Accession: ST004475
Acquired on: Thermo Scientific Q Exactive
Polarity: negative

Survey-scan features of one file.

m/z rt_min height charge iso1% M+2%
879.044 5.85 7.2e6 1 24 5
961.046 5.85 3.3e6 1 25 6
838.042 5.85 2.3e6 1 17 -
756.039 5.85 1.7e6 2 57 -
920.045 5.85 1.5e6 1 30 -
838.544 5.85 1.0e6 - - -
373.010 5.85 8.6e5 - - -
674.037 5.85 8.1e5 1 21 -
920.546 5.85 7.7e5 2 57 -
209.004 5.85 6.7e5 - - -
551.444 5.85 3.8e5 - - -
118.970 5.85 3.3e5 - - -
291.007 5.86 1.1e6 1 7 -
850.023 5.86 5.8e5 - - -
537.016 5.86 4.2e5 - - -
140.963 5.87 1.1e7 1 5 -
222.912 5.87 1.6e6 - - -
386.781 5.87 1.2e6 1 14 -
468.704 5.87 6.2e5 - - -
127.997 5.88 1.8e6 - - -
797.543 5.88 8.5e5 - - -
727.019 5.88 5.9e5 - - -
308.031 5.88 3.3e5 - - -
142.022 5.89 1.1e6 - - -
809.021 5.89 5.3e5 - - -
604.014 5.89 3.9e5 - - -
141.071 5.90 1.0e7 - - -
305.195 5.90 1.5e6 1 8 -
223.127 5.90 1.4e6 - - -
387.272 5.90 9.9e5 - - -
879.545 5.90 7.4e5 - - -
469.357 5.90 5.1e5 - - -
768.522 5.90 3.8e5 2 51 -
574.993 5.93 1.1e6 - - -
509.021 5.93 9.5e5 - - -
686.017 5.93 6.4e5 - - -
142.074 5.93 4.6e5 - - -
200.054 5.94 3.6e6 - - -
768.020 5.94 5.3e5 - - -
821.002 5.95 9.0e5 - - -
410.987 5.95 8.3e5 - - -
903.005 5.95 7.7e5 - - -
282.057 5.95 7.5e5 - - -
492.990 5.95 7.4e5 - - -
364.060 5.95 7.4e5 - - -
446.063 5.95 6.5e5 - - -
140.963 5.96 9.8e6 - - -
738.999 5.96 9.9e5 - - -
119.017 5.96 8.1e5 - - -
99.006 5.97 5.2e5 - - -
345.015 5.98 2.8e6 - - -
263.012 5.98 1.8e6 1 7 -
427.018 5.98 1.7e6 - - -
138.988 5.98 5.5e5 - - -
387.267 5.98 5.2e5 - - -
528.066 5.98 4.3e5 - - -
223.126 5.99 1.0e6 - - -
305.192 5.99 9.7e5 - - -
985.007 5.99 5.4e5 - - -
141.071 6.02 7.9e6 - - -
222.914 6.02 7.8e5 - - -
99.006 6.02 6.6e5 - - -
304.855 6.02 6.4e5 - - -
386.785 6.02 3.5e5 - - -
140.964 6.03 7.4e6 - - -
381.009 6.03 3.5e5 - - -
141.070 6.04 5.2e6 - - -
181.009 6.04 1.0e6 - - -
105.989 6.04 4.7e5 - - -
116.973 6.05 5.5e5 - - -
140.963 6.05 6.7e6 - - -
99.006 6.05 6.5e5 - - -
299.006 6.07 5.0e5 - - -
140.963 6.08 4.9e6 - - -
141.070 6.08 4.2e6 - - -
74.024 6.08 3.4e5 - - -
141.071 6.09 4.3e6 - - -
389.291 6.09 4.6e5 1 20 -
390.001 6.09 4.2e5 - - -
127.997 6.10 9.2e5 - - -
112.986 6.10 3.7e5 - - -
143.991 6.11 3.6e6 - - -
118.051 6.11 3.1e6 1 5 -
119.017 6.11 2.3e6 1 4 3
179.038 6.11 1.4e6 - - -
156.028 6.11 7.3e5 - - -
155.071 6.11 3.8e5 - - -
203.028 6.12 1.3e6 - - -
113.061 6.12 3.7e5 - - -
279.092 6.13 5.6e5 1 14 -
99.006 6.14 5.3e5 - - -
147.946 6.15 1.0e6 1 5 43
126.905 6.16 1.2e6 - - -
251.071 6.19 3.3e5 - - -
146.966 6.20 5.0e6 - - -
140.963 6.20 1.7e6 - - -
156.991 6.21 1.6e6 1 5 -
158.939 6.21 3.3e5 - - -
140.963 6.22 1.4e6 - - -
105.017 6.23 7.9e5 - - -
104.021 6.23 3.9e5 - - -
74.024 6.24 1.0e6 - - -
125.899 6.24 6.4e5 - - -
116.929 6.25 5.4e5 - - -
130.087 6.25 5.3e5 - - -
160.935 6.27 4.1e5 - - -
105.990 6.29 1.4e6 - - -
86.000 6.29 1.1e6 - - -
134.866 6.29 3.8e5 - - -
141.071 6.31 8.4e5 - - -
87.009 6.31 4.2e5 - - -
145.051 6.35 4.6e5 - - -
126.905 6.36 5.8e5 - - -
201.025 6.39 1.1e6 1 13 13
145.062 6.40 4.6e6 1 6 -
217.003 6.40 3.3e6 1 7 -
195.051 6.40 1.9e6 1 6 1
136.863 6.40 5.4e5 - - -
227.065 6.40 4.7e5 - - -
188.056 6.41 5.0e5 1 8 -
127.051 6.41 3.8e5 1 6 -
114.936 6.41 3.6e5 - - -
180.923 6.42 7.3e5 1 3 39
128.035 6.42 4.2e5 1 7 -
125.900 6.43 2.9e6 - - -
132.868 6.43 2.0e6 - - -
117.019 6.45 2.6e6 - - -
134.865 6.45 1.4e6 - - -
140.963 6.45 5.3e5 1 4 -
155.874 6.46 5.6e5 - - -
141.071 6.48 6.4e5 - - -
140.963 6.51 4.6e5 - - -
141.071 6.52 3.5e5 - - -
104.035 6.55 2.1e6 1 4 -
145.014 6.57 7.9e6 1 6 1
101.024 6.57 1.9e6 1 4 -
126.905 6.71 6.6e5 - - -
141.071 6.71 3.5e5 - - -
115.004 6.73 1.7e6 1 4 -
316.117 6.75 1.9e6 - - -
242.080 6.75 7.7e5 - - -
126.905 6.75 6.2e5 - - -
165.019 6.75 3.6e5 1 9 -
141.071 6.75 3.5e5 - - -
141.071 6.77 3.5e5 - - -
103.004 6.78 3.7e5 - - -
114.936 6.79 3.5e5 - - -
140.963 6.80 3.5e5 - - -
131.083 6.82 9.2e5 1 6 -
174.088 6.83 7.4e5 1 7 -
141.071 6.87 3.5e5 - - -
126.905 6.88 6.2e5 - - -
114.936 6.90 4.1e5 - - -
251.071 6.91 1.5e6 1 8 4
141.071 6.91 3.5e5 1 5 -
140.963 6.97 3.3e5 - - -
140.963 7.04 3.4e5 1 5 -
214.049 7.05 2.0e6 1 6 -
188.056 7.07 1.6e6 1 7 1
141.071 7.07 3.5e5 - - -
401.130 7.14 9.8e5 1 14 -
117.020 7.19 6.7e6 1 5 1
73.029 7.19 8.4e5 1 4 -
179.056 7.20 7.9e5 - - -
239.077 7.21 4.9e5 1 8 -
141.070 7.21 3.3e5 1 5 -
147.030 7.25 7.6e5 1 5 -
171.958 7.32 6.5e5 - - -
221.800 7.32 3.5e5 - - -
223.798 7.33 4.1e5 - - -
155.874 7.36 4.3e5 - - -
116.935 7.39 3.5e5 - - -
103.004 7.41 7.1e5 - - -
125.900 7.42 6.1e6 - - -
127.897 7.42 1.2e6 1 2 -
146.908 7.43 8.5e5 - - -
148.906 7.43 3.7e5 - - -
123.902 7.44 7.9e6 - - -
214.833 7.44 3.3e5 - - -
114.936 7.45 7.7e5 - - -
212.835 7.45 3.3e5 - - -
128.035 7.48 1.2e6 1 5 -
102.056 7.48 1.1e6 1 5 -
168.028 7.48 4.4e5 1 5 -
146.046 7.49 8.4e6 1 6 1
98.025 7.52 2.5e6 1 5 -
306.077 7.62 1.1e7 1 11 5
133.014 7.63 2.2e7 1 5 1
328.058 7.63 9.0e5 - - -
115.004 7.66 1.3e6 - - -
114.936 7.69 5.4e5 1 4 -
132.030 7.75 1.0e6 - - -
155.874 8.03 4.2e5 - - -
182.988 8.17 4.9e5 - - -
140.963 8.19 3.3e5 - - -
114.936 8.23 6.5e5 - - -
173.956 8.23 3.4e5 - - -
171.958 8.28 7.2e5 - - -
140.963 8.33 3.5e5 1 5 -
141.070 8.36 3.6e5 - - -
140.964 8.37 3.5e5 1 5 -
96.960 8.40 4.2e6 - - -
134.865 8.41 4.3e5 - - -
132.868 8.42 8.6e5 - - -
147.947 8.52 8.8e5 - - -
149.945 8.52 4.0e5 - - -
141.071 8.52 3.4e5 1 5 -
382.550 8.61 1.0e6 1 4 -
346.056 8.62 4.5e5 - - -
606.074 8.65 3.7e5 - - -
333.059 8.71 3.7e5 1 12 -
662.102 8.74 9.0e5 1 21 4
217.003 8.81 2.3e6 - - -
158.939 8.83 7.3e5 - - -
99.926 8.84 6.4e5 - - -
143.916 8.85 4.8e5 - - -
160.935 8.88 4.5e5 - - -
173.009 8.93 7.4e5 1 6 -
126.905 8.93 5.2e5 - - -
565.048 8.94 4.6e5 1 19 7
125.900 9.03 1.3e6 - - -
275.125 9.09 3.6e5 1 9 -
147.030 9.17 7.4e5 1 6 -
166.975 9.23 3.5e5 1 4 -
426.022 9.26 6.1e5 - - -
252.486 9.30 3.3e5 - - -
158.939 9.57 1.1e6 - - -
134.895 9.57 5.2e5 - - -
116.929 9.58 2.8e6 - - -
194.906 9.58 1.6e6 - - -
160.935 9.58 6.0e5 - - -
111.009 9.63 4.3e5 - - -
88.988 9.64 5.2e5 - - -
371.538 9.65 1.8e6 1 5 -
196.895 9.65 7.1e5 - - -
372.040 9.65 3.9e5 2 23 -
191.020 9.66 5.3e6 1 7 2
579.027 9.67 1.8e6 1 17 4
289.010 9.67 5.6e5 1 4 -
402.995 9.67 4.3e5 1 10 -
125.900 9.69 4.6e5 - - -
96.970 9.75 1.3e7 1 0 -
194.946 9.75 6.2e5 - - -
78.959 9.76 4.3e6 - - -
178.973 9.77 4.9e5 - - -
174.947 9.77 3.7e5 - - -
505.988 9.89 1.5e6 1 10 3
242.080 10.22 3.9e6 - - -
168.043 10.24 2.5e6 1 4 -
131.083 10.33 6.9e5 1 7 -
173.104 10.38 4.9e5 - - -
305.069 10.59 4.6e5 2 19 -
611.145 10.60 8.5e5 1 20 6
146.966 11.22 3.4e5 - - -
145.098 11.31 1.9e6 - - -
147.030 12.89 6.4e5 1 5 -
133.014 12.90 3.5e5 1 5 -
88.988 12.96 4.3e5 - - -
96.960 12.99 6.4e5 - - -
191.020 13.03 2.2e6 - - -
194.906 13.06 1.2e6 - - -
116.929 13.06 9.1e5 - - -
119.035 13.08 3.8e6 1 5 1
75.008 13.08 2.9e6 1 3 -
89.024 13.08 2.9e6 1 4 -
103.040 13.08 6.7e5 - - -
98.025 13.08 5.4e5 - - -
111.020 13.08 4.1e5 - - -
119.035 14.29 4.1e6 1 5 -
89.024 14.29 3.0e6 1 3 -
75.008 14.29 3.0e6 1 2 -
103.040 14.29 6.7e5 - - -
98.025 14.29 5.2e5 - - -
111.020 14.29 4.1e5 - - -
119.035 15.40 1.2e7 1 5 1
83.025 15.40 7.0e6 1 4 -
75.008 15.40 6.1e6 1 2 -
89.024 15.40 5.2e6 1 3 -
98.025 15.40 1.3e6 - - -
103.040 15.40 1.0e6 - - -
116.035 15.40 7.7e5 - - -
87.009 15.40 7.6e5 - - -
117.019 15.40 6.6e5 1 4 -
111.020 15.40 5.9e5 - - -
117.056 15.40 4.5e5 - - -
128.035 15.40 4.4e5 - - -
130.051 15.40 3.9e5 - - -
129.056 15.43 8.6e5 1 6 -
130.087 15.44 1.2e6 1 6 -
116.072 15.46 6.0e5 1 5 -
201.025 15.50 4.4e5 1 6 15
147.030 15.55 7.7e5 1 6 -
235.953 15.55 3.5e5 - - -
134.047 15.56 2.8e6 1 5 -
116.929 15.56 1.1e6 - - -
133.014 15.56 4.4e5 1 5 -
130.061 15.56 3.3e5 - - -
191.020 15.57 7.8e6 1 7 1
88.988 15.57 5.3e5 - - -
178.973 15.57 4.6e5 - - -
111.009 15.58 6.2e5 1 6 -
119.035 15.59 1.9e6 1 4 -
196.895 15.59 8.8e5 - - -
96.970 15.60 1.5e7 1 0 1
78.959 15.60 4.6e6 - - -
194.946 15.60 9.4e5 - - -
176.936 15.60 4.3e5 - - -
254.913 15.62 3.4e5 - - -
130.061 15.79 4.1e5 - - -
174.947 15.81 1.3e6 - - -
294.993 15.97 5.1e5 - - -
121.031 16.05 3.0e6 - - -
120.035 16.05 4.4e5 - - -
134.047 16.07 2.5e6 1 5 -
119.035 16.07 2.4e6 1 5 -
111.020 16.07 3.9e5 - - -
119.035 16.21 2.1e6 1 5 -
120.035 16.21 5.5e5 - - -
120.035 16.28 5.1e5 - - -
179.038 16.29 3.4e5 - - -
389.291 16.31 3.6e5 - - -
119.035 16.33 2.3e6 1 5 1
121.031 16.46 1.1e7 1 1 1
119.035 16.46 5.8e6 1 4 -
134.047 16.46 3.9e6 1 6 -
120.035 16.46 1.8e6 - - -
75.008 16.46 1.3e6 - - -
130.061 16.50 3.5e5 - - -
109.041 16.50 3.5e5 - - -
121.031 16.57 4.1e6 - - -
119.035 16.57 1.4e6 - - -
120.035 16.57 5.2e5 - - -
119.035 16.85 1.4e6 1 4 -
119.035 17.06 1.7e6 1 5 -
111.020 17.06 3.7e5 - - -
121.031 17.11 2.9e6 1 2 1
119.035 17.11 2.1e6 1 5 -
120.035 17.11 6.6e5 - - -
121.031 17.22 9.8e6 - - -
119.035 17.22 5.4e6 1 5 -
134.047 17.22 2.7e6 1 5 -
120.035 17.22 1.6e6 - - -
94.030 17.22 4.1e5 - - -
119.035 17.26 3.8e6 1 4 78
75.008 17.26 1.5e6 - - -
120.035 17.26 4.4e5 - - -
103.040 17.26 4.3e5 - - -
111.020 17.26 4.2e5 - - -
179.038 17.27 3.4e5 - - -
194.906 17.39 4.3e6 - - -
195.906 17.42 7.0e5 - - -
272.883 17.42 3.7e5 - - -
121.031 17.55 2.6e6 - - -
119.035 17.55 1.7e6 1 4 -
120.035 17.55 6.2e5 - - -
313.931 17.62 3.3e5 1 15 -
235.953 17.68 2.1e6 - - -
126.905 17.68 1.8e6 - - -
232.979 17.82 3.5e5 - - -
172.958 17.87 2.2e6 - - -
76.970 17.87 3.7e5 - - -
155.002 18.00 1.1e7 - - -
156.001 18.00 5.5e5 - - -
156.998 18.00 3.6e5 - - -
94.981 18.04 7.1e6 - - -
76.970 18.05 3.9e5 - - -
95.980 18.05 3.8e5 - - -
